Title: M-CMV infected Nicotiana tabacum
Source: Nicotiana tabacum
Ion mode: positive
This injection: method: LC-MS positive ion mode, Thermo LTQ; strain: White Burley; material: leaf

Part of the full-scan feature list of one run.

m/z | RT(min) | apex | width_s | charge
201.1 | 1.49 | 1.3e4 | 15 | -
475.5 | 1.49 | 1.2e4 | 2 | -
254.2 | 1.49 | 1.1e4 | 3 | -
273.2 | 1.49 | 1.7e4 | 2 | -
259.2 | 1.49 | 1.0e4 | 3 | -
284.2 | 1.50 | 1.5e4 | 2 | -
385.3 | 1.50 | 1.1e4 | 2 | -
289.2 | 1.50 | 1.1e4 | 2 | -
445.2 | 1.51 | 1.8e4 | 2 | 1
333.3 | 1.51 | 1.6e4 | 2 | 1
431.2 | 1.51 | 1.0e4 | 2 | -
421.1 | 1.51 | 9.9e3 | 3 | -
283.1 | 1.51 | 9.4e3 | 6 | -
356.3 | 1.51 | 3.4e4 | 2 | 1
219.1 | 1.51 | 2.1e4 | 3 | -
322.1 | 1.51 | 1.7e4 | 2 | -
647.6 | 1.51 | 1.2e4 | 3 | -
252.2 | 1.51 | 1.1e4 | 2 | -
291.3 | 1.51 | 9.9e3 | 2 | -
677.4 | 1.51 | 9.2e3 | 2 | -
267.2 | 1.52 | 4.0e4 | 3 | -
207.4 | 1.52 | 2.7e4 | 3 | -
371.1 | 1.52 | 2.2e4 | 2 | -
368.1 | 1.52 | 2.0e4 | 2 | -
369.1 | 1.52 | 1.6e4 | 2 | -
461.5 | 1.52 | 1.3e4 | 3 | -
297.2 | 1.52 | 1.3e4 | 4 | -
156.3 | 1.52 | 1.3e4 | 3 | -
525.0 | 1.52 | 1.2e4 | 3 | -
684.0 | 1.52 | 1.1e4 | 2 | -
588.2 | 1.52 | 1.1e4 | 2 | -
561.3 | 1.52 | 1.0e4 | 2 | 1
492.2 | 1.52 | 9.5e3 | 2 | -
646.9 | 1.52 | 9.5e3 | 2 | -
265.3 | 1.53 | 2.7e4 | 2 | -
479.4 | 1.53 | 2.0e4 | 1 | 1
327.2 | 1.53 | 2.0e4 | 3 | -
367.2 | 1.53 | 1.9e4 | 2 | -
387.2 | 1.53 | 4.5e4 | 2 | 1
346.2 | 1.53 | 3.2e4 | 2 | -
337.3 | 1.53 | 3.0e4 | 2 | -
275.2 | 1.53 | 2.2e4 | 2 | -
695.1 | 1.53 | 1.2e4 | 2 | -
154.1 | 1.54 | 1.0e4 | 3 | -
384.0 | 1.54 | 9.4e3 | 1 | -
95.6 | 1.55 | 3.8e4 | 3 | -
229.2 | 1.55 | 1.7e4 | 2 | -
567.0 | 1.56 | 3.0e4 | 1 | 1
446.2 | 1.56 | 1.5e4 | 2 | -
680.2 | 1.56 | 4.2e4 | 2 | 1
404.1 | 1.56 | 1.7e4 | 3 | 1
314.2 | 1.56 | 1.7e4 | 2 | -
451.1 | 1.56 | 1.5e4 | 1 | 1
306.2 | 1.56 | 1.4e4 | 3 | -
515.6 | 1.56 | 1.1e4 | 2 | -
162.2 | 1.57 | 1.8e4 | 11 | -
300.2 | 1.57 | 1.5e4 | 4 | -
192.1 | 1.57 | 1.3e4 | 5 | -
281.1 | 1.57 | 1.2e4 | 4 | -
375.3 | 1.57 | 1.1e4 | 3 | 1
256.2 | 1.57 | 1.0e4 | 4 | -
319.1 | 1.57 | 1.6e4 | 2 | 1
440.8 | 1.57 | 1.6e4 | 5 | 1
224.1 | 1.57 | 1.4e4 | 8 | -
317.3 | 1.57 | 1.2e4 | 3 | -
301.3 | 1.57 | 1.1e4 | 8 | -
296.1 | 1.57 | 1.1e4 | 5 | -
255.2 | 1.58 | 1.0e4 | 3 | -
294.2 | 1.59 | 1.4e4 | 3 | -
239.1 | 1.59 | 1.1e4 | 4 | -
309.3 | 1.59 | 1.1e4 | 7 | -
122.1 | 1.60 | 3.3e4 | 2 | -
237.9 | 1.62 | 5.4e4 | 3 | -
240.2 | 1.62 | 3.6e4 | 2 | -
328.1 | 1.62 | 1.5e4 | 2 | -
333.2 | 1.62 | 1.3e4 | 3 | -
474.5 | 1.63 | 2.3e4 | 2 | 1
303.5 | 1.63 | 2.0e4 | 4 | -
226.1 | 1.63 | 1.5e4 | 3 | -
262.3 | 1.64 | 1.5e4 | 2 | -
273.2 | 1.65 | 1.1e4 | 2 | -
268.2 | 1.65 | 1.1e4 | 3 | -
326.1 | 1.65 | 9.7e3 | 3 | -
230.2 | 1.66 | 2.2e4 | 2 | -
191.1 | 1.66 | 1.2e4 | 4 | -
80.2 | 1.66 | 9.4e3 | 4 | -
371.2 | 1.67 | 1.4e4 | 4 | 1
253.2 | 1.67 | 1.0e4 | 4 | -
340.1 | 1.68 | 5.5e4 | 2 | 1
366.1 | 1.68 | 5.5e4 | 3 | 1
95.6 | 1.68 | 3.7e4 | 3 | -
275.3 | 1.68 | 2.4e4 | 2 | 1
211.1 | 1.69 | 1.7e4 | 6 | -
100.0 | 1.69 | 4.2e4 | 2 | -
333.4 | 1.69 | 2.0e4 | 2 | -
160.2 | 1.70 | 1.7e4 | 21 | -
307.2 | 1.70 | 1.5e4 | 2 | -
284.2 | 1.70 | 1.4e4 | 2 | -
326.1 | 1.70 | 1.1e4 | 2 | -
238.1 | 1.71 | 1.4e4 | 4 | -
363.3 | 1.73 | 1.7e4 | 2 | -
322.2 | 1.73 | 1.1e4 | 2 | -
243.3 | 1.74 | 2.9e4 | 1 | -
538.3 | 1.74 | 2.0e4 | 2 | -
320.2 | 1.74 | 1.3e4 | 2 | -
330.2 | 1.74 | 1.2e4 | 2 | -
325.2 | 1.74 | 1.0e4 | 3 | -
317.2 | 1.75 | 1.6e4 | 3 | -
485.6 | 1.75 | 1.3e4 | 1 | 1
335.3 | 1.75 | 1.3e4 | 2 | -
400.3 | 1.75 | 1.2e4 | 2 | 1
383.2 | 1.75 | 1.7e4 | 2 | 1
303.5 | 1.76 | 1.4e4 | 3 | -
209.3 | 1.77 | 4.3e4 | 2 | -
262.1 | 1.77 | 1.8e4 | 2 | -
286.4 | 1.77 | 1.7e4 | 5 | -
539.1 | 1.77 | 1.6e4 | 1 | -
527.1 | 1.77 | 1.2e4 | 2 | 1
275.2 | 1.77 | 5.3e4 | 2 | 1
128.1 | 1.77 | 2.1e4 | 2 | -
188.1 | 1.77 | 1.3e4 | 21 | -
281.2 | 1.79 | 2.2e4 | 3 | -
295.5 | 1.79 | 1.4e4 | 6 | -
237.0 | 1.79 | 2.9e4 | 4 | -
236.2 | 1.79 | 1.7e4 | 3 | -
242.1 | 1.82 | 4.3e4 | 3 | -
461.2 | 1.82 | 2.3e4 | 2 | -
190.1 | 1.82 | 2.2e4 | 2 | -
319.1 | 1.82 | 1.8e4 | 2 | -
335.2 | 1.82 | 1.1e4 | 2 | -
460.6 | 1.82 | 1.1e4 | 3 | -
286.1 | 1.82 | 2.9e4 | 1 | -
162.1 | 1.83 | 1.1e4 | 6 | -
219.2 | 1.84 | 2.0e4 | 2 | -
201.0 | 1.85 | 3.1e4 | 4 | -
374.2 | 1.85 | 3.0e4 | 2 | -
282.2 | 1.86 | 3.1e4 | 2 | -
243.4 | 1.87 | 5.4e4 | 3 | -
364.2 | 1.87 | 1.6e4 | 2 | -
302.3 | 1.88 | 4.5e4 | 2 | -
244.0 | 1.88 | 4.5e4 | 2 | -
485.6 | 1.88 | 3.7e4 | 2 | -
298.2 | 1.88 | 3.1e4 | 2 | -
286.6 | 1.88 | 1.9e4 | 1 | -
393.2 | 1.88 | 1.3e4 | 2 | -
303.3 | 1.88 | 4.4e4 | 2 | -
454.1 | 1.88 | 1.9e4 | 1 | 1
247.1 | 1.88 | 1.7e4 | 4 | -
521.2 | 1.88 | 1.7e4 | 1 | 1
382.3 | 1.88 | 1.6e4 | 1 | 1
313.2 | 1.88 | 1.1e4 | 2 | -
563.6 | 1.88 | 1.1e4 | 3 | 1
452.1 | 1.89 | 3.9e4 | 2 | 1
457.3 | 1.89 | 3.3e4 | 2 | 1
451.1 | 1.89 | 2.8e4 | 2 | -
246.1 | 1.89 | 1.9e4 | 2 | -
744.4 | 1.89 | 1.7e4 | 1 | 1
440.3 | 1.89 | 1.1e4 | 3 | -
445.2 | 1.89 | 1.1e4 | 5 | -
538.1 | 1.89 | 1.0e4 | 2 | -
258.1 | 1.89 | 9.2e3 | 4 | -
571.3 | 1.89 | 8.9e3 | 4 | -
343.3 | 1.89 | 4.2e4 | 2 | -
194.2 | 1.89 | 2.8e4 | 3 | -
400.3 | 1.89 | 2.5e4 | 2 | -
342.5 | 1.89 | 2.4e4 | 2 | -
370.3 | 1.89 | 2.1e4 | 2 | -
449.9 | 1.89 | 1.7e4 | 2 | -
245.1 | 1.89 | 1.5e4 | 2 | -
365.3 | 1.89 | 9.2e3 | 5 | -
444.0 | 1.91 | 3.1e4 | 3 | -
262.2 | 1.91 | 1.4e4 | 2 | -
311.2 | 1.91 | 1.0e4 | 2 | -
338.1 | 1.91 | 9.8e3 | 5 | -
339.0 | 1.91 | 9.6e3 | 2 | -
297.0 | 1.92 | 2.0e4 | 2 | -
419.3 | 1.92 | 1.9e4 | 3 | 1
250.1 | 1.92 | 1.4e4 | 2 | -
238.3 | 1.92 | 1.2e4 | 3 | -
239.1 | 1.92 | 1.2e4 | 4 | -
120.1 | 1.92 | 1.0e4 | 3 | -
430.2 | 1.92 | 9.6e3 | 4 | -
225.2 | 1.92 | 2.9e4 | 3 | -
249.0 | 1.92 | 1.0e4 | 7 | -
275.3 | 1.93 | 2.2e4 | 3 | -
226.2 | 1.93 | 1.1e4 | 10 | -
319.3 | 1.93 | 8.9e3 | 4 | -
270.1 | 1.94 | 4.6e4 | 2 | -
284.1 | 1.94 | 4.1e4 | 3 | -
100.0 | 1.94 | 3.8e4 | 2 | -
298.1 | 1.94 | 2.0e4 | 2 | -
289.2 | 1.94 | 1.8e4 | 2 | -
449.3 | 1.94 | 1.8e4 | 2 | -
399.8 | 1.94 | 4.4e4 | 4 | -
219.1 | 1.94 | 3.1e4 | 2 | -
237.2 | 1.94 | 2.0e4 | 2 | -
246.1 | 1.94 | 1.4e4 | 3 | -
105.1 | 1.96 | 3.7e4 | 3 | -
388.1 | 1.96 | 1.9e4 | 2 | 1
408.1 | 1.96 | 1.4e4 | 3 | -
256.2 | 1.96 | 1.0e4 | 9 | -
361.3 | 1.97 | 2.4e4 | 2 | 1
374.2 | 1.97 | 2.1e4 | 3 | 1
260.2 | 1.97 | 1.8e4 | 2 | -
242.2 | 1.97 | 1.2e4 | 4 | -
154.1 | 1.97 | 1.1e4 | 5 | -
228.1 | 1.97 | 1.1e4 | 5 | -
257.1 | 1.97 | 1.3e4 | 2 | -
138.1 | 1.98 | 2.3e4 | 3 | -
385.0 | 1.98 | 1.3e4 | 2 | -
121.0 | 1.99 | 1.3e4 | 16 | -
95.4 | 2.00 | 2.5e4 | 5 | -
80.2 | 2.00 | 9.4e3 | 4 | -
334.2 | 2.00 | 1.4e4 | 2 | -
203.2 | 2.01 | 4.1e4 | 3 | -
353.2 | 2.02 | 1.8e4 | 2 | 1
347.4 | 2.03 | 3.4e4 | 2 | -
449.3 | 2.03 | 2.3e4 | 3 | 1
178.1 | 2.03 | 2.3e4 | 6 | -
182.1 | 2.03 | 3.5e4 | 6 | -
189.2 | 2.03 | 2.2e4 | 3 | -
309.2 | 2.03 | 1.9e4 | 3 | -
233.2 | 2.03 | 1.4e4 | 4 | -
222.1 | 2.05 | 1.5e4 | 2 | -
140.1 | 2.05 | 1.4e4 | 3 | -
346.2 | 2.06 | 3.0e4 | 2 | -
261.2 | 2.07 | 1.6e4 | 2 | -
218.1 | 2.09 | 2.3e4 | 2 | -
293.3 | 2.09 | 1.4e4 | 3 | -
461.1 | 2.09 | 4.9e4 | 2 | 1
257.1 | 2.09 | 3.1e4 | 2 | -
385.0 | 2.09 | 2.4e4 | 3 | -
310.1 | 2.09 | 1.5e4 | 3 | -
526.7 | 2.09 | 1.2e4 | 3 | 1
319.3 | 2.10 | 2.3e4 | 2 | 1
238.2 | 2.10 | 1.7e4 | 2 | -
284.2 | 2.10 | 1.6e4 | 2 | -
385.6 | 2.10 | 1.4e4 | 3 | -
283.2 | 2.12 | 1.3e4 | 3 | -
296.1 | 2.12 | 4.2e4 | 2 | -
384.2 | 2.12 | 1.6e4 | 3 | -
282.2 | 2.12 | 1.2e4 | 2 | -
155.2 | 2.14 | 3.9e4 | 2 | -
247.2 | 2.14 | 1.7e4 | 2 | -
364.3 | 2.14 | 2.5e4 | 2 | 1
332.3 | 2.14 | 2.1e4 | 2 | 1
212.0 | 2.15 | 5.4e4 | 2 | -
229.1 | 2.15 | 3.5e4 | 2 | -
234.1 | 2.15 | 2.9e4 | 3 | -
409.3 | 2.15 | 2.4e4 | 2 | 1
235.1 | 2.15 | 2.2e4 | 3 | -
160.2 | 2.15 | 1.8e4 | 7 | -
230.1 | 2.15 | 1.1e4 | 3 | -
289.3 | 2.15 | 9.2e3 | 5 | -
236.1 | 2.16 | 9.3e3 | 7 | -
95.5 | 2.18 | 4.7e4 | 9 | -
208.1 | 2.18 | 1.4e4 | 6 | -
351.4 | 2.18 | 1.1e4 | 4 | -
294.2 | 2.18 | 1.1e4 | 4 | -
219.1 | 2.18 | 9.4e3 | 7 | -
173.1 | 2.19 | 4.3e4 | 2 | -
599.5 | 2.20 | 5.2e4 | 1 | 1
301.2 | 2.20 | 4.2e4 | 8 | -
231.2 | 2.20 | 1.9e4 | 2 | -
306.1 | 2.20 | 1.7e4 | 3 | -
307.3 | 2.20 | 3.0e4 | 3 | 1
158.2 | 2.20 | 2.5e4 | 3 | -
483.4 | 2.20 | 1.7e4 | 2 | 1
354.2 | 2.20 | 1.1e4 | 2 | -
264.0 | 2.20 | 1.0e4 | 4 | -
162.1 | 2.21 | 4.2e4 | 2 | -
438.4 | 2.21 | 2.3e4 | 3 | -
177.1 | 2.21 | 2.3e4 | 2 | -
439.3 | 2.21 | 2.0e4 | 1 | -
245.1 | 2.21 | 1.4e4 | 2 | -
330.2 | 2.22 | 9.3e3 | 3 | -
298.1 | 2.23 | 4.2e4 | 2 | -
303.4 | 2.23 | 2.3e4 | 2 | -
490.2 | 2.23 | 3.9e4 | 2 | 1
518.1 | 2.23 | 1.7e4 | 2 | -
521.0 | 2.23 | 9.2e3 | 1 | -
441.2 | 2.24 | 2.3e4 | 3 | -
192.2 | 2.24 | 1.9e4 | 2 | -
487.2 | 2.24 | 1.6e4 | 4 | -
892.3 | 2.24 | 1.5e4 | 1 | -
341.0 | 2.24 | 1.5e4 | 3 | -
519.1 | 2.24 | 1.4e4 | 2 | -
578.4 | 2.25 | 4.9e4 | 2 | -
515.2 | 2.25 | 3.2e4 | 2 | 1
417.1 | 2.25 | 2.7e4 | 3 | -
193.2 | 2.25 | 1.6e4 | 3 | -
684.4 | 2.25 | 1.3e4 | 2 | 1
517.3 | 2.25 | 1.0e4 | 2 | -
594.3 | 2.25 | 2.1e4 | 2 | 1
616.4 | 2.25 | 1.4e4 | 2 | 1
554.2 | 2.25 | 1.2e4 | 2 | -
353.2 | 2.25 | 1.1e4 | 2 | -
592.5 | 2.25 | 9.0e3 | 3 | -
367.2 | 2.26 | 1.6e4 | 2 | 1
352.1 | 2.26 | 9.9e3 | 6 | -
385.3 | 2.27 | 2.3e4 | 3 | -
294.2 | 2.27 | 1.7e4 | 2 | -
338.3 | 2.27 | 1.5e4 | 2 | 1
319.3 | 2.27 | 1.2e4 | 2 | -
746.2 | 2.27 | 1.2e4 | 3 | -
298.2 | 2.29 | 4.0e4 | 3 | 1
433.3 | 2.29 | 1.4e4 | 2 | 1
284.1 | 2.30 | 4.3e4 | 2 | -
289.2 | 2.30 | 2.2e4 | 2 | -
162.1 | 2.30 | 1.2e4 | 24 | -
276.2 | 2.30 | 9.9e3 | 2 | -
264.1 | 2.30 | 9.6e3 | 4 | -
882.8 | 2.30 | 1.6e4 | 2 | 1
261.2 | 2.31 | 1.8e4 | 2 | -
408.0 | 2.32 | 4.0e4 | 3 | 1
456.3 | 2.32 | 1.4e4 | 2 | -
635.4 | 2.32 | 1.2e4 | 2 | -
550.4 | 2.33 | 5.3e4 | 2 | 1
599.6 | 2.33 | 4.7e4 | 2 | 1
336.3 | 2.34 | 1.2e4 | 2 | -
528.0 | 2.34 | 1.1e4 | 2 | -
581.1 | 2.34 | 1.1e4 | 2 | 1
268.2 | 2.35 | 1.2e4 | 18 | -
697.3 | 2.35 | 1.1e4 | 2 | 1
243.2 | 2.35 | 9.4e3 | 4 | -
238.2 | 2.35 | 9.2e3 | 3 | -
190.1 | 2.35 | 5.5e4 | 2 | -
761.0 | 2.35 | 3.9e4 | 1 | 1
473.1 | 2.35 | 3.6e4 | 1 | 1
342.2 | 2.35 | 3.1e4 | 2 | 1
436.8 | 2.35 | 1.7e4 | 3 | 1
312.2 | 2.35 | 1.7e4 | 2 | -
144.1 | 2.35 | 1.6e4 | 21 | -
175.1 | 2.35 | 1.2e4 | 12 | -
451.1 | 2.35 | 1.2e4 | 2 | 1
311.2 | 2.35 | 1.1e4 | 4 | -
668.3 | 2.35 | 1.0e4 | 5 | -
715.9 | 2.35 | 9.1e3 | 1 | 1
347.2 | 2.36 | 1.8e4 | 2 | -
446.1 | 2.36 | 1.0e4 | 18 | -
176.1 | 2.38 | 4.2e4 | 2 | -
174.2 | 2.39 | 4.5e4 | 2 | -
317.1 | 2.39 | 2.7e4 | 1 | -
600.0 | 2.39 | 1.4e4 | 2 | 1
400.4 | 2.39 | 1.2e4 | 5 | -
195.2 | 2.41 | 4.4e4 | 14 | -
152.1 | 2.41 | 4.0e4 | 3 | -
442.6 | 2.41 | 2.3e4 | 4 | -
353.2 | 2.41 | 2.3e4 | 4 | -
340.3 | 2.42 | 2.2e4 | 2 | -
296.0 | 2.42 | 2.0e4 | 6 | -
385.3 | 2.42 | 1.3e4 | 2 | 1
265.3 | 2.42 | 1.0e4 | 6 | -
583.7 | 2.43 | 2.9e4 | 5 | 1
389.4 | 2.43 | 2.8e4 | 4 | 1
292.4 | 2.44 | 4.2e4 | 4 | -
85.1 | 2.44 | 2.4e4 | 24 | -
215.3 | 2.44 | 2.2e4 | 3 | -
345.3 | 2.44 | 1.1e4 | 7 | -
293.0 | 2.44 | 1.5e4 | 4 | -
284.2 | 2.44 | 1.1e4 | 5 | -
432.1 | 2.44 | 9.5e3 | 10 | -
151.1 | 2.45 | 3.9e4 | 31 | -
189.1 | 2.46 | 2.4e4 | 2 | -
374.1 | 2.46 | 1.3e4 | 2 | -
308.3 | 2.47 | 4.4e4 | 2 | -
272.3 | 2.47 | 2.5e4 | 2 | -
310.2 | 2.47 | 2.1e4 | 2 | -
309.3 | 2.47 | 1.6e4 | 3 | -
177.1 | 2.47 | 1.0e4 | 16 | -
333.4 | 2.48 | 3.9e4 | 2 | -
604.2 | 2.48 | 3.7e4 | 2 | 1
262.3 | 2.48 | 2.2e4 | 2 | -
403.2 | 2.48 | 1.6e4 | 3 | -
334.4 | 2.48 | 1.5e4 | 2 | -
330.3 | 2.48 | 1.4e4 | 2 | -
496.4 | 2.49 | 2.2e4 | 2 | -
369.1 | 2.49 | 1.9e4 | 2 | -
497.4 | 2.49 | 1.7e4 | 2 | 1
416.3 | 2.49 | 1.3e4 | 4 | -
444.8 | 2.49 | 9.1e3 | 3 | -
294.9 | 2.51 | 4.6e4 | 3 | -
194.1 | 2.51 | 1.7e4 | 29 | -
274.1 | 2.51 | 1.6e4 | 2 | -
94.1 | 2.51 | 1.5e4 | 18 | -
405.5 | 2.52 | 1.1e4 | 9 | -
392.0 | 2.53 | 5.3e4 | 2 | 1
227.1 | 2.53 | 4.9e4 | 2 | 1
387.1 | 2.53 | 2.5e4 | 2 | -
275.5 | 2.53 | 1.4e4 | 3 | -
249.1 | 2.53 | 1.3e4 | 3 | -
271.2 | 2.53 | 1.1e4 | 8 | -
276.2 | 2.53 | 9.1e3 | 3 | -
301.2 | 2.53 | 4.2e4 | 12 | -
146.1 | 2.53 | 2.2e4 | 12 | -
258.2 | 2.53 | 1.9e4 | 3 | -
281.2 | 2.53 | 1.9e4 | 5 | -
285.2 | 2.53 | 1.4e4 | 3 | -
356.3 | 2.53 | 1.3e4 | 2 | -
390.0 | 2.53 | 1.2e4 | 5 | -
